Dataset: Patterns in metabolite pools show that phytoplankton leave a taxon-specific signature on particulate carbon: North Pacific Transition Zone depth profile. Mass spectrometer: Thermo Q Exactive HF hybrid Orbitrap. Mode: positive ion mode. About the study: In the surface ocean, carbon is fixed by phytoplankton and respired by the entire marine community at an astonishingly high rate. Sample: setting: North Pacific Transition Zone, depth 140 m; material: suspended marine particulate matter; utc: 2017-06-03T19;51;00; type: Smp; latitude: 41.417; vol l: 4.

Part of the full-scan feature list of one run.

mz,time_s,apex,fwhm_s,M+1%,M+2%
82.538,655,9.7e4,17,-,-
441.010,655,9.6e4,14,-,-
385.849,655,8.4e4,24,-,-
484.976,655,8.3e4,25,-,-
277.906,655,8.2e4,22,-,-
74.531,655,7.4e4,12,-,-
357.511,655,6.9e4,31,-,-
272.963,655,6.6e4,58,-,-
186.965,655,6.4e4,24,-,-
387.846,655,6.3e4,6,-,-
329.961,655,6.2e4,40,-,-
300.910,655,6.0e4,7,-,-
278.954,655,6.0e4,8,-,-
384.853,655,5.7e4,4,-,-
761.526,655,5.6e4,21,-,-
725.049,655,5.6e4,43,-,-
269.923,655,5.3e4,8,-,-
240.981,655,5.3e4,30,-,-
130.980,655,5.1e4,21,-,-
116.059,655,5.1e4,12,-,-
311.885,655,5.1e4,18,-,-
236.926,655,5.0e4,44,-,-
275.909,655,4.7e4,8,-,-
116.082,655,4.5e4,4,-,-
270.966,655,4.4e4,15,-,-
89.071,655,4.2e4,7,-,-
115.958,655,4.1e4,20,-,-
202.003,655,4.0e4,15,-,-
239.037,655,3.9e4,8,-,-
234.989,656,2.0e5,48,-,-
211.984,656,1.9e5,26,-,-
158.981,656,1.5e5,18,-,-
260.987,656,1.4e5,89,-,-
358.510,656,1.4e5,33,-,-
325.966,656,1.4e5,39,-,-
327.963,656,1.2e5,44,-,-
174.004,656,1.2e5,37,-,-
439.013,656,1.1e5,33,-,-
488.970,656,9.5e4,19,-,-
168.960,656,9.0e4,18,-,-
199.004,656,8.7e4,24,-,-
174.995,656,7.7e4,16,-,-
187.978,656,7.4e4,25,-,-
274.960,656,6.4e4,11,-,-
757.032,656,6.3e4,36,-,-
74.033,656,5.2e4,8,-,-
158.033,656,4.4e4,21,-,-
146.010,656,4.1e4,15,-,-
412.512,656,3.8e4,9,-,-
101.053,656,3.7e4,7,-,-
184.967,657,1.5e5,25,-,-
440.012,657,1.2e5,15,-,-
740.566,657,8.0e4,24,-,-
604.014,657,6.8e4,35,-,-
279.903,657,5.2e4,51,-,-
295.928,657,5.0e4,7,-,-
880.063,657,4.9e4,34,-,-
825.063,658,6.3e4,24,-,-
762.524,658,5.8e4,31,-,-
655.020,658,5.2e4,11,-,-
248.903,658,5.1e4,37,-,-
841.527,658,4.8e4,9,-,-
314.883,658,3.5e4,6,-,-
122.547,659,2.1e5,17,-,-
872.575,659,1.0e5,25,-,-
433.970,659,4.1e4,11,-,-
238.984,660,1.8e5,53,-,-
598.023,660,1.5e5,37,-,-
452.045,660,9.2e4,24,-,-
524.559,660,7.4e4,36,-,-
602.067,660,7.1e4,39,-,-
653.023,660,6.3e4,22,-,-
870.579,660,5.6e4,29,-,-
493.015,660,4.9e4,8,-,-
528.553,660,4.7e4,22,-,-
419.052,660,4.2e4,8,-,-
656.069,661,1.8e5,33,-,-
715.564,661,1.7e5,25,-,-
289.041,661,1.6e5,47,-,-
551.560,661,1.6e5,41,-,-
368.546,661,7.9e4,18,-,-
606.561,661,7.8e4,32,-,-
739.568,661,7.1e4,32,-,-
415.558,661,4.7e4,7,-,-
601.070,661,4.6e4,5,-,-
576.564,661,4.5e4,9,-,-
213.981,661,4.2e4,10,-,-
666.054,661,3.7e4,22,-,-
451.045,661,3.5e4,8,-,-
582.556,662,4.7e4,7,-,-
557.552,662,4.0e4,5,-,-
709.572,662,4.0e4,5,-,-
344.041,662,2.1e5,48,-,-
71.038,662,1.6e5,52,-,-
443.058,662,1.5e5,36,-,-
474.552,662,1.1e5,8,-,-
738.569,662,8.3e4,19,-,-
717.560,662,6.9e4,30,-,-
502.051,662,5.0e4,9,-,-
559.050,662,4.5e4,18,-,-
766.018,662,3.6e4,8,-,-
392.051,663,2.3e5,34,-,-
714.565,663,2.2e5,33,-,-
310.550,663,2.0e5,34,-,-
472.555,663,1.6e5,34,-,-
873.573,663,1.5e5,25,89,80
367.547,663,1.5e5,23,-,-
869.080,663,1.5e5,23,-,-
394.048,663,1.3e5,33,-,-
578.561,663,1.2e5,6,-,-
505.047,663,1.1e5,24,-,-
548.066,663,1.0e5,6,-,-
580.557,663,1.0e5,29,-,-
422.547,663,9.9e4,8,-,-
526.557,663,9.4e4,6,-,-
871.577,663,8.8e4,7,-,-
877.568,663,7.6e4,7,-,-
654.072,663,5.4e4,21,-,-
369.544,663,4.4e4,5,-,-
720.020,663,4.3e4,4,-,-
286.045,663,4.1e4,9,-,-
277.953,666,2.1e5,6,-,-
261.984,666,1.8e5,4,-,-
279.950,666,1.4e5,4,-,-
293.931,666,1.1e5,4,-,-
198.965,666,6.9e4,6,-,-
192.046,666,6.7e4,5,-,-
234.929,666,5.8e4,4,-,-
200.962,666,5.6e4,6,-,-
256.987,667,1.6e5,4,-,-
217.007,667,1.3e5,15,-,-
216.963,667,1.3e5,4,-,-
260.953,667,1.3e5,4,-,-
161.033,667,1.3e5,10,-,-
145.001,667,1.2e5,23,-,-
218.960,667,1.1e5,4,-,-
262.950,667,9.8e4,5,-,-
144.004,667,9.1e4,35,-,-
258.984,667,6.8e4,5,-,-
411.973,667,6.7e4,6,-,-
245.113,667,6.5e4,10,-,-
157.970,667,5.8e4,10,-,-
214.107,667,5.7e4,4,-,-
163.030,667,4.7e4,16,-,-
136.022,667,3.7e4,23,-,-
252.144,667,3.6e4,26,-,-
286.976,668,2.1e5,18,30,71
90.055,668,1.8e5,5,-,-
214.974,668,1.5e5,10,-,-
244.984,668,1.5e5,22,-,-
244.018,668,1.4e5,16,-,-
197.096,668,1.3e5,5,-,-
202.992,668,1.0e5,11,-,-
243.988,668,8.6e4,8,-,-
238.123,668,6.6e4,5,-,-
104.107,668,6.4e4,14,-,-
216.972,668,5.9e4,17,-,-
219.005,668,5.7e4,7,-,-
210.076,668,5.3e4,4,-,-
311.067,668,3.7e4,6,-,-
108.081,668,3.3e4,4,-,-
103.087,669,1.2e5,22,-,-
201.064,669,5.1e4,29,-,-
712.878,669,5.1e4,34,-,-
60.056,669,4.8e4,29,-,-
278.211,669,4.2e4,15,-,-
101.978,669,4.0e4,7,-,-
126.091,669,3.2e4,11,-,-
129.066,670,1.4e5,60,-,-
148.042,670,9.0e4,7,-,-
135.102,670,4.0e4,12,-,-
731.852,670,4.0e4,15,-,-
136.062,670,3.3e4,5,-,-
156.077,671,2.2e5,8,-,-
131.082,671,1.2e5,33,-,-
193.053,671,9.0e4,8,-,-
138.055,671,7.8e4,65,-,-
82.053,671,4.7e4,13,-,-
327.001,671,4.3e4,16,-,-
91.029,671,4.2e4,6,-,-
220.070,671,3.4e4,5,-,-
87.092,672,1.8e5,26,-,-
147.113,672,5.5e4,29,-,-
217.107,672,3.8e4,8,-,-
186.034,672,3.7e4,7,-,-
89.116,672,3.5e4,10,-,-
285.030,672,3.4e4,6,-,-
187.144,673,5.7e4,41,-,-
139.028,673,5.7e4,5,-,-
216.085,673,4.3e4,11,-,-
228.123,673,4.2e4,15,-,-
316.995,673,4.2e4,6,-,-
65.012,673,3.5e4,16,-,-
239.985,673,3.4e4,13,-,-
227.139,673,3.3e4,11,-,-
63.058,674,9.3e4,12,-,-
480.940,674,5.2e4,24,-,-
416.996,674,4.1e4,5,-,-
713.879,674,3.4e4,15,-,-
543.941,674,1.0e5,172,-,-
150.051,674,5.0e4,29,-,-
195.121,674,4.7e4,10,-,-
710.879,674,4.3e4,10,-,-
82.066,674,3.8e4,11,-,-
242.039,674,3.3e4,5,-,-
220.118,675,1.2e5,8,-,-
74.531,675,5.9e4,18,-,-
650.883,675,4.1e4,9,-,-
170.117,675,4.1e4,26,-,-
137.056,675,3.2e4,6,-,-
542.940,676,1.7e5,204,-,-
99.980,676,1.1e5,23,-,-
499.951,676,8.2e4,22,-,-
352.014,676,4.4e4,22,-,-
733.853,676,3.8e4,8,-,-
153.102,676,3.5e4,15,-,-
177.054,676,3.3e4,16,-,-
143.067,677,1.8e5,23,-,-
216.123,677,9.6e4,10,-,-
84.058,677,7.6e4,43,-,-
230.140,677,7.2e4,61,-,-
127.050,677,5.3e4,71,-,-
627.910,677,4.4e4,13,-,-
191.093,677,3.5e4,7,-,-
130.047,678,1.7e5,15,-,-
138.066,678,9.7e4,31,-,-
230.044,678,9.7e4,13,-,-
234.069,678,5.4e4,12,-,-
333.026,678,4.7e4,12,-,-
289.000,678,3.7e4,17,-,-
353.207,678,3.3e4,15,-,-
106.038,679,7.1e4,18,-,-
455.961,679,5.6e4,32,-,-
279.159,679,5.4e4,77,-,-
456.958,679,5.4e4,199,-,-
195.069,679,5.0e4,8,-,-
155.081,679,4.8e4,49,-,-
272.009,679,4.4e4,21,-,-
228.069,679,3.9e4,24,-,-
439.994,680,2.2e5,204,-,-
168.069,680,8.5e4,51,-,-
96.056,680,4.8e4,61,-,-
232.984,680,4.7e4,31,-,-
134.071,680,4.3e4,83,-,-
350.017,681,1.0e5,46,-,-
193.134,681,6.5e4,165,-,-
202.107,681,5.7e4,17,-,-
227.024,681,4.1e4,15,-,-
190.107,682,1.1e5,10,-,-
354.978,682,6.9e4,21,-,-
413.996,682,6.2e4,14,-,-
132.065,682,4.6e4,7,-,-
401.247,682,4.5e4,37,-,-
164.222,682,3.3e4,11,-,-
166.082,683,1.4e5,9,-,-
115.059,683,1.2e5,7,-,-
206.102,683,1.0e5,9,-,-
60.081,683,5.5e4,22,-,-
82.053,683,4.2e4,23,-,-
229.016,683,4.0e4,15,-,-
142.097,683,3.8e4,27,-,-
812.139,683,3.3e4,21,-,-
209.026,684,5.6e4,66,-,-
143.045,684,5.3e4,9,-,-
180.113,684,5.2e4,66,-,-
223.052,684,4.8e4,32,-,-
168.113,684,4.7e4,43,-,-
184.108,684,4.3e4,18,-,-
458.971,684,3.6e4,23,-,-
206.077,684,3.5e4,7,-,-
224.128,685,1.2e5,117,-,-
146.092,685,1.1e5,13,-,-
189.113,685,6.5e4,20,-,-
208.039,685,5.1e4,12,-,-
710.879,685,4.5e4,13,-,-
130.123,685,4.0e4,12,-,-
95.086,685,3.4e4,10,-,-
106.087,686,1.6e5,44,-,-
81.045,686,9.9e4,116,-,-
214.107,686,7.9e4,11,-,-
277.088,686,6.7e4,58,-,-
198.124,686,6.1e4,10,-,-
165.008,686,4.5e4,25,-,-
134.117,686,3.9e4,27,-,-
153.039,686,3.5e4,7,-,-
191.093,687,3.8e4,5,-,-
270.279,687,3.4e4,8,-,-
227.139,687,3.4e4,10,-,-
138.091,687,3.3e4,14,-,-
241.004,688,3.3e4,4,-,-
231.134,689,1.1e5,96,-,-
110.009,689,7.4e4,205,-,-
148.087,689,7.2e4,51,-,-
140.047,689,6.2e4,8,-,-
190.097,689,4.2e4,14,-,-
410.970,689,4.0e4,20,-,-
399.969,689,3.4e4,25,-,-
126.077,690,4.8e4,32,-,-
303.119,690,4.1e4,9,-,-
144.102,690,3.4e4,27,-,-
228.196,691,6.8e4,101,-,-
193.108,691,3.4e4,16,-,-
96.064,692,1.4e5,206,-,-
165.102,692,6.2e4,74,-,-
210.087,692,5.7e4,150,-,-
116.002,692,4.7e4,13,-,-
582.920,692,3.4e4,22,-,-
336.326,692,3.4e4,6,-,-
227.535,693,5.6e4,36,-,-
76.076,693,4.8e4,41,-,-
232.119,693,4.5e4,44,-,-
199.180,693,4.2e4,23,-,-
98.060,693,4.1e4,4,-,-
171.076,693,3.9e4,12,-,-
91.095,693,3.8e4,28,-,-
178.097,693,3.6e4,50,-,-
247.166,693,6.8e4,66,-,-
228.123,693,5.4e4,14,-,-
234.134,693,3.5e4,6,-,-
150.066,693,3.4e4,8,-,-
128.071,693,3.3e4,18,-,-
131.118,694,1.7e5,93,-,-
84.045,694,1.4e5,9,-,-
296.045,694,7.5e4,42,-,-
313.176,694,5.8e4,48,-,-
139.050,694,5.3e4,37,-,-
353.207,694,5.0e4,43,-,-
266.222,694,4.6e4,40,-,-
216.085,694,4.0e4,23,-,-
176.082,694,3.3e4,17,-,-
400.244,695,1.6e5,142,-,-
383.217,695,1.5e5,96,-,-
257.149,695,8.0e4,88,-,-
168.077,695,5.6e4,17,-,-
163.133,695,5.1e4,73,-,-
217.107,695,4.6e4,58,-,-
167.081,695,4.4e4,9,-,-
251.985,695,4.3e4,31,-,-
162.103,695,4.0e4,50,-,-
74.033,695,3.8e4,32,-,-
108.081,695,3.6e4,25,-,-
114.066,695,3.6e4,18,-,-
213.123,696,1.8e5,58,-,-
202.107,696,1.5e5,9,-,-
214.099,696,1.5e5,67,-,-
194.085,696,1.3e5,66,-,-
117.147,696,1.1e5,51,-,-
365.207,696,7.1e4,10,-,-
283.282,696,6.1e4,35,-,-
180.999,696,5.0e4,50,-,-
311.067,696,4.9e4,19,-,-
127.062,696,4.7e4,50,-,-
100.040,696,4.5e4,65,-,-
187.108,696,4.0e4,33,-,-
147.977,696,3.9e4,23,-,-
167.154,696,3.8e4,47,-,-
198.124,696,3.6e4,9,-,-
277.199,696,3.4e4,11,-,-
378.134,697,5.8e4,10,-,-
120.091,697,4.6e4,7,-,-
85.051,697,4.4e4,82,-,-
234.077,697,4.2e4,21,-,-
91.030,697,3.9e4,31,-,-
186.034,697,3.3e4,15,-,-
63.058,697,3.2e4,11,-,-
376.129,698,5.5e4,11,-,-
89.042,698,3.8e4,4,-,-
115.059,699,1.7e5,17,-,-
91.055,699,5.4e4,62,-,-
384.220,699,3.9e4,8,-,-
228.069,699,3.9e4,16,-,-
371.187,700,1.7e5,10,-,-
413.110,700,8.2e4,9,-,-
564.130,700,8.1e4,9,-,-
418.159,700,6.7e4,10,-,-
415.107,700,4.9e4,9,-,-
360.150,700,4.4e4,7,-,-
239.139,701,1.5e5,123,-,-
398.967,701,1.4e5,204,-,-
337.153,701,7.0e4,12,-,-
379.130,701,5.9e4,11,-,-
253.077,701,5.6e4,9,-,-
172.181,701,5.6e4,41,-,-
151.070,701,5.1e4,11,-,-
133.059,701,5.1e4,7,-,-
140.118,701,3.9e4,19,-,-
191.093,701,3.9e4,5,-,-
268.026,701,3.3e4,13,-,-
115.060,702,1.4e5,21,-,-
333.129,702,8.7e4,8,-,-
276.093,702,6.3e4,59,-,-
142.097,702,5.1e4,31,-,-
115.095,702,4.6e4,13,-,-
158.154,702,4.6e4,71,-,-
175.098,702,4.1e4,50,-,-
163.911,702,3.5e4,30,-,-
242.222,703,7.4e4,15,-,-
72.045,703,4.3e4,33,-,-
134.117,703,4.0e4,5,-,-
190.050,704,4.0e4,44,-,-
